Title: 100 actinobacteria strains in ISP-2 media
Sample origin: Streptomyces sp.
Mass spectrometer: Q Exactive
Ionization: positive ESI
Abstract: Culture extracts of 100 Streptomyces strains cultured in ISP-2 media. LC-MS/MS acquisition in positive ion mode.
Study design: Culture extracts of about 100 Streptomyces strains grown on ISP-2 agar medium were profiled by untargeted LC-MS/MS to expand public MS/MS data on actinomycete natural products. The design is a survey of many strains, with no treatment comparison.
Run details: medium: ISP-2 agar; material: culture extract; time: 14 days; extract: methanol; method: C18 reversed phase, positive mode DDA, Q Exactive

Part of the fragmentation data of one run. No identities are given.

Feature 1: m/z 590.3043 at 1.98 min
#m/z,Height
590.3032,4
374.1924,12
356.1818,7
346.1979,4
328.1867,7
310.1751,5
271.1287,4
261.1080,17
243.0976,8
225.0868,6
218.1220,5
217.1183,100
215.1025,7
201.1233,4
199.1077,4
132.1019,17
102.0550,9

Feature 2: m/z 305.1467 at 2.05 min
#m/z,Height
305.1492,42
262.1552,9
259.1440,9
208.0968,18
112.0757,100

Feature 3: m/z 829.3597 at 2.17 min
#m/z,Height
586.2538,15
585.2515,100
582.2164,15
567.2397,16
507.1839,14
472.1683,19
461.1772,14
454.1571,22
450.1629,12
381.1402,31
373.1722,19
326.1710,30
286.1757,14
260.0878,23
245.1131,87
230.1134,16
229.1547,66
213.0869,55

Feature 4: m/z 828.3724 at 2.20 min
#m/z,Height
600.2258,10
585.2508,11
582.2154,28
564.2048,23
507.1829,29
489.1724,21
468.1724,18
461.1782,19
450.1619,18
381.1405,52
374.1304,10
335.1346,11
286.1760,19
270.1083,11
260.0876,12
242.0771,13
229.1546,100
209.0920,26

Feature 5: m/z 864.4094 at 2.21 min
#m/z,Height
864.4089,5
535.2147,17
523.2872,27
507.2201,7
478.1937,12
369.2141,6
313.1954,7
312.1917,100
215.1391,23
155.0815,5

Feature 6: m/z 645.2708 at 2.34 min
#m/z,Height
645.2725,100
335.1295,6
334.1260,54

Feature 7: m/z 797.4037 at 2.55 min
#m/z,Height
630.2883,37
584.2898,50
547.2508,52
529.2404,63
479.2691,53
464.2140,49
446.2029,59
399.2236,58
375.1662,47
335.1713,86
304.1290,52
283.1400,50
233.1497,78
215.1390,41
203.1023,43
200.1026,50
193.0972,43
136.0757,100

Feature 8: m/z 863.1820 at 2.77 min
#m/z,Height
631.1204,30
621.1552,20
620.1526,100
603.1259,72
602.1418,20
463.1216,45
446.0948,13
435.1269,31
418.1002,14
409.0745,23
392.0479,27
381.0796,48
364.0532,53
355.0643,15
240.0801,26
238.1007,16
212.0852,41
181.0065,17

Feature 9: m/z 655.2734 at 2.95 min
#m/z,Height
655.2698,100
537.2239,18
422.1369,15
419.1379,22
378.1479,15
356.0903,12
338.1157,16
338.0797,21
313.0838,13
312.1000,13
311.0688,13
309.0529,16
295.0740,29
293.0580,20
257.0585,25
255.0428,23
239.0477,18
237.0321,13

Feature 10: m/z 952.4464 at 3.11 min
#m/z,Height
621.2360,18
620.2334,52
619.2305,21
618.2388,8
617.2523,21
527.1674,10
510.1407,9
509.1578,95
491.1475,67
401.0643,100
383.0537,70
377.1158,15
365.0432,41
354.0999,17
352.1732,10
336.0892,31
322.1627,15
282.1697,9

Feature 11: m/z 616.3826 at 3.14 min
#m/z,Height
322.1624,9
300.1805,36
283.1732,9
283.1540,6
282.1699,100
265.1434,39
264.1594,45
257.1495,6
247.1328,16
246.1488,11
229.1224,4
201.1231,7
174.0761,30
156.0655,11

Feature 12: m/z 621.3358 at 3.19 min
#m/z,Height
323.1659,10
322.1625,100
295.1175,8
277.1069,4
196.0580,12

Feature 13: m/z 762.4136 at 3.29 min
#m/z,Height
514.3033,14
471.2610,13
446.2398,23
443.2635,10
418.2443,25
401.2182,15
358.1769,10
348.1743,12
347.1713,100
317.1818,23
247.1440,21
242.1498,33
219.1492,19
204.0980,18
200.1028,91
186.0872,13
183.0762,15
120.0805,9

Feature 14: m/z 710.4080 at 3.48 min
#m/z,Height
496.2772,6
468.2816,9
425.2755,4
383.1926,48
355.1971,12
354.2020,7
304.1519,4
286.1399,14
282.1696,5
270.1083,6
216.1424,5
215.1391,100
211.1441,18
183.1492,33
115.0867,4

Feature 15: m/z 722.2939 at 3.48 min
#m/z,Height
722.2949,20
542.2327,8
381.1631,9
301.1434,100
273.1080,14
271.1343,8
270.1310,72
255.0975,30
237.0869,8
207.0764,17
136.0216,6

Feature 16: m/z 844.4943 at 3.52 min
#m/z,Height
283.1733,9
282.1699,100
265.1627,5
265.1434,15
264.1595,64
247.1329,9
246.1489,24

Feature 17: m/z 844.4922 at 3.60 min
#m/z,Height
283.1734,8
282.1699,100
265.1434,12
264.1594,49
247.1329,8
246.1488,22

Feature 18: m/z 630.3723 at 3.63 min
#m/z,Height
484.2484,6
483.2451,35
401.2394,7
284.1328,5
283.1289,100
282.1701,6
201.1232,21
198.1124,6
184.0968,4
183.1128,11
166.0863,29
165.1023,11
138.0914,6

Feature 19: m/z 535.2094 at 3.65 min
#m/z,Height
535.2106,36
357.1632,5
271.1344,11
270.1310,100
266.0869,8
145.1012,10
136.0215,4
126.0372,4

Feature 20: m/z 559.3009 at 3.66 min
#m/z,Height
279.1420,9
278.1386,100
261.1120,9
260.1281,34
243.1015,30
201.0909,11
175.0753,5
159.0804,8

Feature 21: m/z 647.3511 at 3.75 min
#m/z,Height
367.1919,10
366.1886,100
304.1518,5
264.1569,24

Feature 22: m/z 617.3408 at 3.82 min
#m/z,Height
337.1814,11
336.1780,100
304.1518,8
210.0736,15

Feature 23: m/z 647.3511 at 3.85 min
#m/z,Height
367.1920,11
366.1887,100
264.1570,14

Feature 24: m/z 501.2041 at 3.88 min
#m/z,Height
501.2051,30
271.1343,11
270.1310,100
232.0815,5
214.0708,5
196.0603,8
162.0372,4
145.1011,15
136.0215,6
126.0372,4

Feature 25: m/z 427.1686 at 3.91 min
#m/z,Height
427.1686,18
269.1188,10
268.1154,100

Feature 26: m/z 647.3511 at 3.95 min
#m/z,Height
367.1922,12
366.1888,100
348.1782,4
306.1700,23
304.1519,6
264.1570,19
260.1410,13
170.0812,7
154.1227,5

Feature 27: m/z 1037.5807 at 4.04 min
#m/z,Height
568.3088,60
550.2981,74
469.2404,38
452.2133,43
440.2501,36
398.2397,59
356.1562,57
341.2179,69
341.1825,66
340.1688,45
338.1457,100
327.1661,50
321.1192,37
296.1967,51
242.1498,58
213.1596,56
186.0872,46
185.1648,39

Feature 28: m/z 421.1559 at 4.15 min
#m/z,Height
421.1558,9
377.2310,5
376.2268,11
293.1166,10
292.1131,100
152.0318,28
108.0420,23

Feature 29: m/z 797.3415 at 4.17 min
#m/z,Height
400.1771,13
399.1738,100
271.1344,7
270.1311,78
145.1012,5
130.0499,10

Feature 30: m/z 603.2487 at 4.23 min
#m/z,Height
603.2476,100
586.2407,2
585.2368,9
362.1277,14
357.1215,2
344.1160,1
340.1152,2
339.1114,23
327.1179,4
322.1997,1
322.1111,2
321.2041,5
321.1114,28
265.1436,2
